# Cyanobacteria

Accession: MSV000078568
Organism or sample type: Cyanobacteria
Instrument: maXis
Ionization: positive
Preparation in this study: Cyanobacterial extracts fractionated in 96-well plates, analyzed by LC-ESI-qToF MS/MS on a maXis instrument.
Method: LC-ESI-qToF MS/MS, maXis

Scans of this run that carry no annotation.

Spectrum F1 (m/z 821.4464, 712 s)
685.6044 999
686.6064 511
227.0059 239
159.0021 192
819.7933 166
161.1488 157
687.6162 130
163.1536 109
438.3906 100
242.9855 94
360.3533 94
157.1160 92
163.1739 92
819.8951 91
132.1127 89
592.9548 89
818.2935 87
371.3047 85
791.7787 83
107.9929 81
363.0229 81
510.9211 81
726.6411 81
410.3869 80
650.6765 80
771.7949 80
186.0725 78
248.1729 78
468.4702 78
697.7761 78
818.8594 78
70.0511 76
181.1635 76
817.8900 76
322.2230 74
806.7761 74

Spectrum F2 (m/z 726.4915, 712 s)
685.6044 999
686.6071 443
687.6107 101

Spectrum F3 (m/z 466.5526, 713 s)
315.9396 999
226.9542 913
314.0286 861
242.2853 810
270.9873 775
219.0927 741
464.3718 706
286.2445 689
190.9007 637
258.3121 637
428.3058 637
320.2881 620
399.2417 620
424.9923 620
272.3027 603
430.8965 603

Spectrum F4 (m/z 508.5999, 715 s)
508.6013 999
227.0092 758
505.5862 705
506.6803 526
256.3235 509
328.2014 509
186.2316 473
329.3275 428
352.9081 428
469.5215 419
261.9738 411
506.5737 411
197.1804 393
306.3217 366
111.8530 357
223.2609 348
290.6889 348
231.1880 330
505.9272 321
228.2871 312

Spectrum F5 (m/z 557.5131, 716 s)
279.3282 999
227.0572 258
280.3296 155
68.9644 134
134.1665 122
171.1984 117
253.9811 113
367.0853 109
554.8495 109
515.2485 105
353.0773 101
458.2326 101
105.1174 99
279.2309 92
547.2824 92
533.3309 90
555.7378 90
133.1744 86
491.4839 86
535.9040 84
554.6562 84
555.1440 84
217.0126 82
517.7686 82
551.6690 82
145.1657 80
295.0851 80
354.1789 80
436.6982 78

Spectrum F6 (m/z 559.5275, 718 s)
557.6275 999
279.2586 416
559.5209 352
280.2637 202
50.9623 107
553.4719 92
352.9887 91
281.9637 84
473.3666 79
496.3631 79
156.1320 73
556.9991 73
539.9146 71
161.1335 68
227.0033 66
470.7673 66
519.5466 66
404.0565 64
422.9869 64
290.0767 63
396.0818 63
405.2617 61
557.5136 59
421.8822 58
495.5297 58
556.5861 54
557.9163 50

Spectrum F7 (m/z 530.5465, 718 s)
227.0070 999
528.6815 353
528.9214 231
147.1541 171
463.0511 148
469.7400 145
159.0080 139
269.0265 139
420.9914 135
266.0280 129
295.2151 129
431.0244 129
189.2191 125
353.1683 125
421.8495 125
200.9957 119
229.0093 119
488.5936 119
527.4438 119
527.6848 119

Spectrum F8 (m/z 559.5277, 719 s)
557.4915 999
279.1924 446
280.1899 227
466.8689 169
552.5224 166
158.9666 161
539.0246 142
294.9378 127
315.1878 127
226.9461 121
251.1375 116
421.8936 116
556.4545 111
318.2446 108
470.1171 108
535.0350 108
331.2238 103
412.2726 103
514.5097 98
228.9564 95
279.2346 95
283.1963 95
284.3027 95
240.9202 92
354.8868 92
385.0746 92
281.2019 87
557.3252 79
352.8994 71

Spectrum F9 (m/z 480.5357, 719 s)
256.2594 999
228.2302 654
255.2990 620
284.2868 620
277.1796 608
226.9515 517
448.5094 517
382.4078 494
455.7036 494
477.3167 494
270.3171 482
242.2821 471
301.2192 471
312.1317 471
478.4131 471
477.4836 448
238.2523 425
430.1590 425
478.4987 390

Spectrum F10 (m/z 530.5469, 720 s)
226.9494 999
528.5501 399
119.0925 243
277.1755 239
527.4932 231
261.0746 197
397.3090 193
368.3336 185
393.0872 172
488.4693 172
430.6875 168
155.9596 164
159.0871 164
289.1760 164
528.4307 164
135.0639 151
227.9547 147
528.5095 139
158.9604 126
528.4806 122
489.4842 105

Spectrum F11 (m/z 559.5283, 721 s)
279.1899 999
557.4899 989
226.9518 281
280.1975 271
556.4615 163
352.7939 158
420.8969 143
384.9806 126
412.6645 123
135.0523 121
399.2431 118
556.5570 118
380.8795 116
556.3838 116
454.3066 111
281.2635 109
555.8628 109
556.8486 109
279.1213 106
347.9025 106
362.9444 104
491.3059 104
513.3904 104
545.2201 104
556.4166 104
558.0234 104
431.9852 101
464.6908 101
499.8438 101
514.9203 101
284.9505 99
285.9122 99
302.8447 99
330.8362 99
556.7829 96

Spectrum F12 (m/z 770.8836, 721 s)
226.9491 999
498.9011 395
430.9101 329
566.8861 295
362.9226 271
158.9642 201
702.8833 166
634.8687 154
362.9975 143
263.1132 109
293.2549 109
147.1133 107
227.9579 107
108.0802 102
434.9023 102
228.9593 100
723.3982 98
332.1081 96
405.4310 96
635.8675 96
567.9025 94
721.8894 94
728.5302 90
277.1596 87
317.2723 87
533.4752 87
768.6219 87
636.9722 85
701.4218 85
449.3146 83
499.9176 83
569.8915 83
701.5431 83
364.9302 81
559.5007 81
647.4549 81

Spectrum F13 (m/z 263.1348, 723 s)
261.1737 999
87.0088 131
246.2543 124
203.0454 117
181.0157 108
192.1980 108
261.0486 106
261.2342 106
178.0261 83
146.1184 81

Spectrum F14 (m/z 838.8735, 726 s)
226.9895 999
566.9838 906
430.9864 562
702.9814 496
634.9810 451
158.9921 261
362.9919 192
498.9828 185
567.9853 147
770.9749 144
228.9911 142
703.9856 126
704.0233 124
357.2957 112
835.7087 111
263.1745 109
771.9774 109
568.9891 94
585.5305 94
500.0011 93
772.0271 93
133.0974 91
177.1640 91
359.9364 91
397.2922 91
337.2109 88
200.9859 86
704.9733 86
232.0410 84
296.2775 84
305.1829 84
360.4086 84
485.4850 83
607.4897 83
243.9888 81
465.3614 78

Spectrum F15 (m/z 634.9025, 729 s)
431.0619 999
363.0497 968
227.0272 630
159.0164 290
499.0723 152
432.0658 101
631.5888 79
364.0506 78
295.0351 73
577.6953 73
500.0610 72
333.3468 71
632.6592 71
76.0577 68
195.2067 67
278.7441 65
631.6367 64
632.6163 63
189.2235 60
632.7501 59
291.3330 57
565.1295 57
563.7627 55
631.7361 55
353.3665 54
401.1273 54
632.4711 54
228.0284 53
237.1914 53
289.8196 53
195.1205 52
334.0704 52
360.3685 52
517.0582 51
365.3621 50
567.0916 50

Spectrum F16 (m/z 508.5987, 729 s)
506.7028 999
506.7337 935
441.3007 527
467.6558 490
159.0206 463
506.5518 463
137.1420 445
189.2345 427
314.2918 409
371.9057 409
392.7354 390
98.1317 381
191.2387 381
207.2403 381
339.3046 381
467.5008 372
414.9837 354
464.6761 354
380.0383 345
439.3124 345
495.8252 345
439.2790 336
455.2296 327

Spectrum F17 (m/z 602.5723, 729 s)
599.7049 999
600.7234 944
499.0751 663
227.0340 581
148.1115 481
376.2370 463
243.7571 436
533.7072 436
159.0306 409
303.3152 400
362.3741 391
598.7551 391
352.9588 372
488.9873 372
108.1191 363
317.8947 363
558.7584 363
600.8564 363
334.3689 354
344.3061 354
363.0575 354
381.1684 354
265.7547 336
305.3154 336
492.7361 336
561.6236 336
588.8257 336
600.6173 336
237.2190 327
296.8667 327
243.0118 318
279.2895 318
470.0739 318
539.6331 318
431.0638 309

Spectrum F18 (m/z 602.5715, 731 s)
599.7028 999
600.7073 701
227.0294 628
600.7709 360
431.0594 320
159.0209 179
305.2707 161
599.1232 157
295.0411 149
134.9065 142
363.0544 142
302.2799 132
586.3947 132
343.3719 129
348.0326 127
501.2351 124
439.3381 122
595.9828 122
364.0421 119
402.0654 119
533.6679 119
534.6627 119
91.0091 117
296.0515 117
522.7736 117
309.2555 114
511.6910 114
555.7524 114
330.3484 112
352.9332 112
575.7516 112
588.0830 112
599.5796 109
334.0346 107
348.4115 107
474.8732 104

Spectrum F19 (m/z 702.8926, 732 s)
430.9881 999
226.9877 869
158.9907 449
362.9871 372
498.9855 340
566.9883 272
321.2183 178
431.9927 118
292.2425 116
634.9847 109
117.0709 103
444.4346 102
410.4616 96
700.6569 94
269.2287 91
294.9904 91
216.1475 87
266.2876 87
300.1695 87
166.1246 85
500.9936 84
437.2214 82
418.3589 80
620.5074 78
207.1366 75
637.0026 75
90.9898 73
296.9229 73
181.1073 71
643.6714 71
699.6124 71
663.5631 69
158.9485 68
432.9976 68
447.4442 68
494.6646 68

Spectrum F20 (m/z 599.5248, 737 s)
226.9512 999
596.5182 574
158.9598 513
597.4728 441
362.9220 436
334.2419 374
558.5645 348
294.9395 318
465.2347 318
557.4581 318
531.4623 307
596.5100 282
596.5925 282
597.5176 282
506.2170 266
531.2558 266
176.0996 261
342.2470 261
355.6511 261
596.6378 261
163.1514 246
288.2482 241
323.2303 241
123.1001 236
173.1329 236
537.2546 236
269.0089 231
476.4503 231
232.2016 225
432.9154 225
442.4882 225
475.7424 215
498.8953 215
581.9936 215
241.2038 210
597.6127 210

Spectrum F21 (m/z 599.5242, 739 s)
226.9490 999
597.5030 489
430.9059 397
362.9210 390
158.9620 359
341.2384 286
596.6346 272
596.4888 270
596.5915 248
597.6365 195
597.6136 190
277.2073 185
388.3476 183
294.9303 173
343.2545 173
274.8332 154
597.6442 149
568.8997 147
318.2173 140
344.2737 130
263.2220 128
298.0405 128
242.9150 123
583.0573 123
119.0851 118
135.0744 116
440.3285 116
299.3166 113
315.2631 113
323.2395 113
340.3535 113
160.8757 111
318.2741 111

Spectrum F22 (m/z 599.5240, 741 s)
226.9497 999
341.2420 740
362.9264 724
430.9136 657
597.5046 464
294.9391 336
596.4933 320
597.4336 243
566.8819 231
596.6257 227
597.5721 224
343.2585 214
592.8066 211
308.3543 208
342.2403 202
551.4717 202
129.0369 199
259.1343 186
597.6242 186
406.7242 173
461.0486 173
364.9359 170
431.9016 170
385.2324 166
352.8443 163
485.5630 163
596.3785 163
158.9610 160
218.1594 160
473.7592 160
511.1983 160
152.1667 157
234.0029 157
595.8895 154
503.4987 147
168.9883 144

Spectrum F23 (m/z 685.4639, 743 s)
226.9464 999
683.5356 724
617.4930 707
341.2449 541
681.5291 541
273.1834 516
452.9129 475
230.1155 458
288.2505 441
623.0814 441
333.2382 433
330.2186 408
617.5593 383
683.4896 383
484.9044 375
161.0928 358
218.1531 358
360.2508 358
494.2890 358
629.5367 358
681.8957 358
472.9182 350
431.9158 341
196.1076 333
200.9463 333
321.1642 333
409.3326 333
682.3869 333
133.1016 325
158.9678 325
330.2547 316
682.6677 316
683.5901 316
675.0292 308
176.1172 300
475.1758 300

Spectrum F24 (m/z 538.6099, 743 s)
536.6009 999
536.5737 963
444.3729 398
536.4304 350
445.3748 222
197.1318 149
284.2885 149
535.4715 145
171.1159 138
493.5382 126
177.1594 119
320.2462 106
201.1622 101
352.4063 96
253.1929 94
336.9301 94
176.1462 92
203.1767 90
211.1405 90
444.1119 90
494.5147 89
46.0268 87
257.2086 87
404.9031 87
282.3172 85
145.0986 82
248.1574 82
204.1827 80
249.1492 80
369.1485 78
199.1518 76
225.1668 76
266.9615 75
282.2737 75
285.2947 75
520.5164 75

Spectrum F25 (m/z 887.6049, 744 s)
575.2610 999
609.2760 915
610.2737 872
243.9372 802
396.4225 774
120.0516 760
385.3107 760
279.1997 746
259.1600 704
546.3519 704
866.5019 704
782.8474 690
817.6144 690
517.2508 676
244.9204 661
415.2824 661
885.6856 661
884.6517 647
362.9173 634
522.5806 634
608.2628 634
242.1716 619
297.1758 619
459.2045 619
591.4846 619
885.5487 619
566.2929 591
567.8759 591
593.2042 591
667.1115 591
131.0821 577
536.2342 577
883.5222 577
245.1479 563
253.1777 563
549.2570 563

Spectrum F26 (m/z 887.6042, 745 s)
226.9499 999
498.9074 328
884.6186 275
828.5569 254
158.9642 244
294.9389 236
576.2812 233
362.9303 229
884.7320 226
884.6640 205
884.8056 205
301.1873 198
606.5184 180
473.2273 176
719.8519 176
325.1726 173
568.8977 169
146.1152 166
302.1829 166
331.3098 166
397.2483 166
765.8250 166
397.3078 162
871.5854 162
191.1430 159
575.2498 159
827.5397 159
334.2289 155
885.5674 155
515.2390 152
593.2899 152
779.5120 152
200.9516 148
559.2311 148
591.2394 148
488.8042 145

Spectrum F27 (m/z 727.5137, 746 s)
685.4363 999
686.4382 508
687.4346 121
724.6337 110
725.4831 95
684.4769 90
427.1538 88
725.5609 86
688.4443 83
294.9459 81
188.0654 78
522.1752 78
252.8777 76
443.3763 76
538.9677 76
294.1548 75
524.8438 75
328.0935 73
216.9242 71
352.8940 71
471.3076 71
602.3689 71
725.9630 71
465.3680 70
218.9222 68
592.1738 68
226.9537 66
683.4984 66
685.2947 66
678.2322 65
245.2203 63
343.2584 63
357.1880 63
664.9407 63
684.9144 63
165.0867 61

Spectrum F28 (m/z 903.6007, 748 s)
661.3044 999
575.2657 651
662.3109 399
226.9526 299
515.2455 296
576.2714 246
663.3119 176
473.2374 154
520.2437 117
362.9264 97
660.3060 82
593.2747 81
871.5391 78
459.2155 78
547.2704 78
577.2815 72
516.2508 69
492.2566 68
460.2245 67
487.2530 66
474.2421 65
634.8779 61
548.2759 57
594.2807 57
601.2805 55
519.2422 52
430.9139 42
872.5416 41
430.9477 41
664.3175 41
294.9395 40
566.8965 38
493.2629 34
575.3423 32
462.2366 32
505.2116 31

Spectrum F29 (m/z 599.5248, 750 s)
226.9493 999
158.9636 607
430.9145 584
319.2208 298
558.5438 290
596.5996 290
294.9499 286
312.3245 266
362.9230 231
298.9754 227
195.1381 223
488.9809 219
494.5067 215
226.7788 212
462.1216 196
597.5099 196
159.9634 188
318.2084 184
533.1735 184
129.9826 180
216.9342 180
396.2395 180
254.2894 176
597.6138 176
342.2380 172
492.5475 168
279.2286 161
566.9014 157
200.9442 153
218.9115 153
230.9217 153
452.9176 153
294.9249 149
559.5540 149
158.9921 145
341.2466 145
